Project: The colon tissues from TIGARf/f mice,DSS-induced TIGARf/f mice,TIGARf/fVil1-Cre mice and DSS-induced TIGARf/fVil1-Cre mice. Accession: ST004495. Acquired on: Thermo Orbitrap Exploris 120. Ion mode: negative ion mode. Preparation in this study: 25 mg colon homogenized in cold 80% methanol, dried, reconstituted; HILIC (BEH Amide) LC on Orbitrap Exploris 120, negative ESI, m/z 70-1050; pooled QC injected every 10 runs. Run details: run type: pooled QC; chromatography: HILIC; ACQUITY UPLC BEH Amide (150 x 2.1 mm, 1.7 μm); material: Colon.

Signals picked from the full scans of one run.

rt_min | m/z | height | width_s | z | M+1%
3.29 | 494.991 | 2.8e4 | 3 | - | -
3.29 | 504.961 | 2.8e4 | 3 | - | -
3.29 | 662.905 | 2.7e4 | 2 | 1 | 62
3.29 | 784.020 | 2.7e4 | 2 | - | -
3.29 | 527.963 | 2.7e4 | 2 | - | -
3.29 | 606.991 | 2.7e4 | 3 | - | -
3.29 | 875.932 | 2.7e4 | 3 | - | -
3.29 | 579.970 | 2.7e4 | 4 | - | -
3.29 | 442.965 | 2.7e4 | 4 | - | -
3.29 | 938.993 | 2.7e4 | 2 | - | -
3.29 | 857.960 | 2.6e4 | 2 | - | -
3.29 | 484.967 | 2.6e4 | 2 | - | -
3.29 | 646.975 | 2.6e4 | 3 | - | -
3.29 | 604.993 | 2.6e4 | 3 | - | -
3.29 | 573.037 | 2.5e4 | 3 | - | -
3.29 | 545.948 | 2.5e4 | 5 | 1 | 54
3.29 | 969.957 | 2.5e4 | 2 | - | -
3.29 | 644.932 | 2.4e4 | 2 | - | -
3.29 | 879.953 | 2.4e4 | 2 | - | -
3.29 | 679.969 | 2.3e4 | 2 | - | -
3.29 | 863.976 | 2.3e4 | 2 | - | -
3.29 | 716.943 | 2.3e4 | 2 | - | -
3.29 | 522.991 | 2.3e4 | 2 | - | -
3.29 | 443.964 | 2.2e4 | 4 | - | -
3.29 | 417.951 | 2.2e4 | 6 | - | -
3.29 | 466.940 | 2.2e4 | 3 | - | -
3.29 | 906.564 | 2.1e4 | 3 | - | -
3.29 | 774.978 | 2.1e4 | 2 | - | -
3.29 | 610.967 | 2.1e4 | 2 | - | -
3.29 | 975.972 | 2.1e4 | 2 | - | -
3.29 | 664.951 | 2.1e4 | 3 | - | -
3.29 | 650.951 | 2.0e4 | 2 | - | -
3.29 | 584.990 | 2.0e4 | 4 | - | -
3.29 | 877.928 | 2.0e4 | 2 | - | -
3.30 | 744.555 | 5.5e4 | 5 | 1 | 45
3.30 | 783.950 | 3.8e4 | 3 | - | -
3.30 | 460.969 | 3.8e4 | 4 | - | -
3.30 | 762.947 | 2.8e4 | 3 | - | -
3.30 | 592.913 | 2.4e4 | 4 | - | -
3.30 | 582.946 | 2.3e4 | 3 | - | -
